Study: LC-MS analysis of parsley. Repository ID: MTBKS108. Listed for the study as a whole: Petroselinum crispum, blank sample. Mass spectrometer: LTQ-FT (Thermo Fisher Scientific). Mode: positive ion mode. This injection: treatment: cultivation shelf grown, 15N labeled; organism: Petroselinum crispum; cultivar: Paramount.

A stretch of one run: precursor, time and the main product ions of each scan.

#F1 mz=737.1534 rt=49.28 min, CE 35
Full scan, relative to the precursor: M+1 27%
271.0909 100
433.2015 4
475.2885 2
489.2328 4
519.2844 52
651.2197 11
719.3543 3

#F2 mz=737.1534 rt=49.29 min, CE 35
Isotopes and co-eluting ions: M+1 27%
271.1083 100
272.1039 28
433.1468 4
434.2285 2
475.1102 3
489.2125 4
490.2173 3
519.2169 50
520.2019 29
651.2244 11
652.1908 8
720.2120 2

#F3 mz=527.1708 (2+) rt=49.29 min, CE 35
181.0695 5
311.1310 12
372.1057 3
388.1541 6
397.0873 4
401.1678 3
410.2485 9
415.2720 4
424.3970 5
444.1741 8
453.1309 93
453.8770 7
462.1501 100
462.8168 9
489.2471 26
489.9612 3
509.3339 3
518.1682 9
577.4096 2
591.2103 2
595.4625 6
613.3627 3
725.2973 3
735.3005 2
742.3716 3
743.3088 12
753.2568 3
775.3709 3

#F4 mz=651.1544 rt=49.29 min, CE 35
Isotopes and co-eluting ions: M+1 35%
271.1112 100
403.2420 2
433.1722 5
475.2866 3
519.1823 58
565.2148 6

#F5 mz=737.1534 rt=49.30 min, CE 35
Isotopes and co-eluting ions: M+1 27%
271.1577 100
272.1370 81
273.2333 3
433.1972 3
434.2440 5
476.2242 3
489.2698 3
490.2726 7
502.3714 2
519.2452 32
520.2045 83
521.1754 6
651.3958 5
652.2527 20
694.1941 4
720.2040 7

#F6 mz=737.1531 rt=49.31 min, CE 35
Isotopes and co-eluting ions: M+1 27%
271.0974 100
433.1890 6
475.3026 3
489.2794 6
519.1945 63
651.2916 15
719.4011 2

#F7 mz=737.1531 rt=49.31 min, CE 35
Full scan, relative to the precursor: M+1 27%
271.1247 100
272.1277 13
433.1412 4
475.2816 3
489.2123 6
519.2083 59
520.2191 12
651.2169 14
652.2184 4
719.2569 3

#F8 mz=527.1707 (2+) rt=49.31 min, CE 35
181.0971 4
310.1109 2
311.1123 13
388.2276 4
397.1695 5
401.3303 3
410.2161 9
415.3165 3
424.3787 7
443.6749 3
444.3211 9
453.2057 96
453.8386 4
462.1499 100
462.8174 8
489.1707 24
489.8898 2
518.2963 10
577.2939 2
595.4150 7
613.3459 2
725.3422 4
743.3491 17
745.3979 3
752.9362 3
775.3138 3

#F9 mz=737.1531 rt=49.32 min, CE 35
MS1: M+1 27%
271.1274 100
272.1155 75
273.1750 4
433.1809 3
434.2778 4
476.2502 3
489.2524 3
490.3165 8
519.2089 28
520.2226 80
521.2736 7
651.6220 7
652.2353 17
653.2545 2
694.2567 3
720.1824 6

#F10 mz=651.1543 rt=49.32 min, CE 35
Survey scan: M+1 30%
271.1150 100
403.2151 3
433.1678 5
475.3586 3
519.2167 65
565.2473 4

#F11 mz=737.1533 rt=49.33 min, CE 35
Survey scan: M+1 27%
271.0670 100
433.1481 4
475.2800 3
489.1783 5
519.1830 53
651.2448 12
719.1486 4

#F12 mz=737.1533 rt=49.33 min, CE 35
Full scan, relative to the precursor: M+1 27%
271.1586 100
272.1146 26
433.2035 3
475.1843 3
489.2203 5
490.4294 2
519.2031 54
520.2443 25
651.2664 11
652.2665 7
693.2613 2
719.1476 3
720.3204 2

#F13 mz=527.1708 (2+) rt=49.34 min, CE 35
180.9976 6
310.2541 4
311.1594 15
388.2282 4
397.1801 5
401.3136 3
410.1364 7
415.1012 4
424.1882 5
444.3016 11
453.1357 100
453.8304 7
462.1826 91
462.8495 7
489.1664 22
509.3077 2
518.1225 13
577.3050 2
595.3945 7
613.3145 3
725.3560 3
735.3404 2
742.3912 3
743.3510 13
745.4826 3
753.3577 4
775.0721 3

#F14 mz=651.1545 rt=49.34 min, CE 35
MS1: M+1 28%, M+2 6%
271.0955 100
403.3287 3
433.2067 5
475.2153 3
519.2087 58
565.2112 5

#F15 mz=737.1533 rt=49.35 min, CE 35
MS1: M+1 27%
271.1187 100
272.1393 75
273.1440 3
433.1760 3
434.2281 4
476.2244 4
489.2334 4
490.2374 7
502.2258 2
519.2201 27
520.2292 80
521.2653 4
651.4150 3
652.2705 20
694.2371 4
720.1998 5

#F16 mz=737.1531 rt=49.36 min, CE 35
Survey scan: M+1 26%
271.1052 100
433.2070 4
475.2341 2
489.1821 5
519.2632 56
651.2783 13
719.2802 3

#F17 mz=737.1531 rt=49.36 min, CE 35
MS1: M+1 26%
271.1315 100
272.0885 13
433.2303 4
475.2282 2
489.2327 6
519.2318 58
520.2065 12
651.1973 14
652.2614 3
719.2814 3

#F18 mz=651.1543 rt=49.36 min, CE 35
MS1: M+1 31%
271.0641 100
403.2031 2
433.1511 6
475.2564 3
519.1817 60
565.1265 4

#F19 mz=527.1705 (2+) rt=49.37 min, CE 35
181.0478 5
311.2061 14
388.2235 5
397.2704 3
401.1307 3
410.1436 8
415.2656 2
424.3339 5
444.1922 9
453.1606 98
453.8105 6
462.1845 100
462.8373 6
489.1564 21
489.8020 4
518.2275 12
595.1656 8
613.4310 3
725.3513 5
742.7011 2
743.4078 11
745.3510 2
753.3917 3
775.2619 3

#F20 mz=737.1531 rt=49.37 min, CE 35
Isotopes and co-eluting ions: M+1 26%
271.1507 100
272.1185 84
273.2207 3
433.1801 3
434.2742 5
476.3033 3
489.2305 4
490.2522 9
502.2792 2
519.3986 39
520.2560 78
521.2288 4
651.3246 2
652.2307 22
694.2869 4
720.1782 5

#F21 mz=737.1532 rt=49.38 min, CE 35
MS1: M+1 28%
271.1087 100
433.1808 4
475.2513 3
489.2138 6
519.2007 54
651.2949 11
693.2940 2
719.2468 2

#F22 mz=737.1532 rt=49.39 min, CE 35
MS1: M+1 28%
271.0892 100
272.0933 16
433.1229 4
475.2777 2
489.1687 6
519.2207 57
520.2607 14
651.1774 10
652.3242 4
693.2623 2
719.1964 3

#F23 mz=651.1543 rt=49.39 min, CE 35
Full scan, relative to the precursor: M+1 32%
271.0925 100
403.2125 2
433.1638 5
475.1819 4
519.2173 64
565.1760 5

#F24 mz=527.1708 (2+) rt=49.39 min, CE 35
181.0456 4
310.5634 4
311.2073 10
379.1028 4
388.2148 4
397.2457 6
401.2458 3
410.2374 8
415.4468 3
424.2847 6
443.5941 3
444.2739 9
453.1949 100
453.8151 3
462.1757 96
480.4615 2
489.2697 23
518.0505 12
595.3294 7
613.4108 2
725.3697 3
742.1895 2
743.3146 12
744.5046 2
753.4500 4
775.3994 3

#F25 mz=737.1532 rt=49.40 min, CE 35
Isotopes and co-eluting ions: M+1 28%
271.0950 100
272.1361 74
273.1860 27
433.2460 4
434.2083 2
435.2532 2
476.2471 3
489.2688 3
490.2383 6
491.2419 4
502.2269 2
519.2042 26
520.2095 57
521.2218 42
651.2672 2
652.2350 12
653.2971 11
694.3206 2
720.2646 4
721.3062 3

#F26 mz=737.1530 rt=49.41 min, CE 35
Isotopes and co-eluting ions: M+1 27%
271.1127 100
433.2078 4
475.3127 2
489.2415 5
519.2002 53
651.2534 9
719.2757 3

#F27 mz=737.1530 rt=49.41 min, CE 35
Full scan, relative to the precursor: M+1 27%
271.1152 100
272.1368 10
433.1412 3
475.2160 2
489.2470 6
519.2377 59
520.2462 9
651.2411 10
652.2411 3
693.2700 2
719.2456 2

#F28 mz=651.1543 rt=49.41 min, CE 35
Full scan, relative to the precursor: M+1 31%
271.0928 100
403.2641 3
433.1492 5
475.1915 3
519.2150 61
565.1960 4

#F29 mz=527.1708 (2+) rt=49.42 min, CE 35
181.0431 5
311.2259 15
388.1669 4
397.1837 5
401.1811 4
410.2447 10
415.2536 3
424.3232 3
435.0196 2
444.2479 12
453.1752 100
453.8071 6
462.1570 98
462.7844 5
480.1213 2
489.2542 22
518.1661 14
595.2669 7
613.2999 2
725.1873 3
743.2946 12
753.3016 5
775.3470 2

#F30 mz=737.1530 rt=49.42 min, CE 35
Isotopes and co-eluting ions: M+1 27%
271.1332 100
272.1384 77
273.1185 6
433.2224 2
434.2957 4
476.2156 3
489.2067 3
490.2563 10
519.2487 29
520.2045 78
521.2611 10
651.3878 3
652.2520 19
653.2815 4
694.2473 3
720.2459 6

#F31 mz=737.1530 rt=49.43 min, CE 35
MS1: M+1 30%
271.1192 100
433.1114 4
489.3213 5
519.2557 54
651.2196 10
719.3505 3

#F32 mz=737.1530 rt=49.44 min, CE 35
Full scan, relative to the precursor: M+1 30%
271.1042 100
272.1092 10
433.0934 3
475.1443 2
489.1873 6
519.2081 55
520.2885 10
651.2449 10
652.3057 2
719.2325 2

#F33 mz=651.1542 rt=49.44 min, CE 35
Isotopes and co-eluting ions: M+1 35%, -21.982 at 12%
271.1054 100
403.2236 3
433.1560 6
475.2794 3
519.1727 64
565.2230 5

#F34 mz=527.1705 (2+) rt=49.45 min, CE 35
181.0115 4
311.2034 12
379.3217 3
388.1251 5
397.1566 3
401.2088 3
410.1436 7
415.1268 2
424.3239 5
443.6691 3
444.3063 8
453.1714 100
453.7950 5
462.1977 90
480.2494 2
489.1766 24
518.2656 18
595.3900 6
613.3734 2
725.3983 3
743.2156 15
753.1970 3
775.3189 3

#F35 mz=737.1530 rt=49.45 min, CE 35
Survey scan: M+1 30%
271.1480 100
272.1146 80
273.2279 4
433.1859 2
434.2733 3
476.2558 3
489.1896 4
490.2412 10
519.2381 28
520.2073 76
521.2579 7
652.0999 19
653.2462 2
694.2780 3
720.2241 5

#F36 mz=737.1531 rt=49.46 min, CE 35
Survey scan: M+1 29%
271.0869 100
433.2313 3
475.2386 2
489.1951 5
519.2296 48
651.2217 8

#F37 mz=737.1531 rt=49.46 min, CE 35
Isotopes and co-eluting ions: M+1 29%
271.1059 100
272.1001 6
433.1620 3
475.2662 2
489.2327 7
519.1642 57
520.2701 6
651.1697 10
719.1999 2

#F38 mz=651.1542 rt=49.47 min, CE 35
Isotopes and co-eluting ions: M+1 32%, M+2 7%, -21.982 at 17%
271.0915 100
403.1822 2
433.2181 5
475.1847 3
519.2084 62
565.1909 4

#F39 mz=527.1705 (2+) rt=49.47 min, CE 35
181.1392 4
310.3898 3
311.1639 11
379.2715 3
388.2069 5
397.2344 4
401.2097 4
410.1075 8
415.2661 4
424.2022 4
444.0994 10
453.1649 100
453.8398 7
462.1526 87
462.8098 6
489.1583 24
489.8711 2
518.1379 15
595.2383 7
613.2549 3
725.4942 3
735.4751 2
742.4951 3
743.3112 12
745.4286 3
753.3187 3
775.4222 3

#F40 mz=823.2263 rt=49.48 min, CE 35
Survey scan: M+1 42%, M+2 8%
271.0860 63
313.1288 2
433.2700 8
475.2798 3
519.1966 100
575.3851 9
805.3121 3

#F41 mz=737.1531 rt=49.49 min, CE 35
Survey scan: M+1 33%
271.1066 100
433.2152 3
489.2478 6
519.2499 52
651.1965 7
719.1578 3

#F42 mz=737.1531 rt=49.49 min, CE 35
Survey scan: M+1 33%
271.1078 100
272.1211 5
433.2789 3
489.2482 6
519.1840 55
520.2187 4
651.1850 8
719.2658 2

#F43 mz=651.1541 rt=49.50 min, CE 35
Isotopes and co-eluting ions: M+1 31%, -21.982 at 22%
271.0765 100
403.2476 3
433.2056 7
475.3193 3
519.2061 59
565.1428 5

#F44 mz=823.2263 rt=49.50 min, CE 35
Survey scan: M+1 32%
271.1278 66
433.1396 9
475.3094 3
519.2071 100
557.4049 2
575.4197 8
805.4990 3

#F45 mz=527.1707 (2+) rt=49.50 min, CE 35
181.0794 5
310.3009 3
311.1263 12
379.2094 3
388.4391 3
397.2090 5
401.2542 3
410.2566 6
415.2358 5
424.3722 4
444.1497 10
453.2072 93
453.8541 4
462.1666 100
462.8588 6
480.2267 2
489.1227 28
509.3345 3
518.1860 18
595.3240 7
725.3762 3
742.4517 3
743.3439 12
744.2874 2
753.3353 4
775.4160 4

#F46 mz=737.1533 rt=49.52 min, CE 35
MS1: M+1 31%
271.2075 100
433.1854 3
489.2269 6
519.2250 48
605.2003 4
651.1920 10
719.2867 2

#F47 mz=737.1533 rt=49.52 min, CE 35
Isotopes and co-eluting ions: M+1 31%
271.1288 100
272.1093 5
433.1392 3
475.3196 2
489.2532 6
519.1985 53
520.1831 4
605.2082 4
651.2089 9

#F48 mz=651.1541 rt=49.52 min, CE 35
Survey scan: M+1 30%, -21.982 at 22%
271.1239 100
403.3356 2
433.1638 6
475.1962 3
519.2582 65
565.2707 5

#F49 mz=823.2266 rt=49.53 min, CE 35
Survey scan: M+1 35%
271.0924 65
433.1605 6
475.2584 2
519.1671 100
520.1511 3
575.3292 7
805.3749 2

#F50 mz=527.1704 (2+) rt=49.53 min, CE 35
181.0475 4
310.2411 3
311.1705 16
379.3230 3
388.1760 4
397.3116 5
401.3336 3
410.1451 9
415.4266 3
424.2540 5
444.3799 9
453.1467 99
453.8397 10
462.1709 100
462.8218 8
489.2104 23
489.8504 3
509.3922 2
517.6814 5
518.3520 16
595.3295 6
613.3779 3
725.3860 4
742.7175 3
743.3672 14
745.4077 3
753.2603 4
775.4348 3

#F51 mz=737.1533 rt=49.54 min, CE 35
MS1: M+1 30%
271.1075 100
433.2505 4
475.1993 2
489.2599 5
519.1711 45
605.3083 6
651.2621 9
719.2345 2
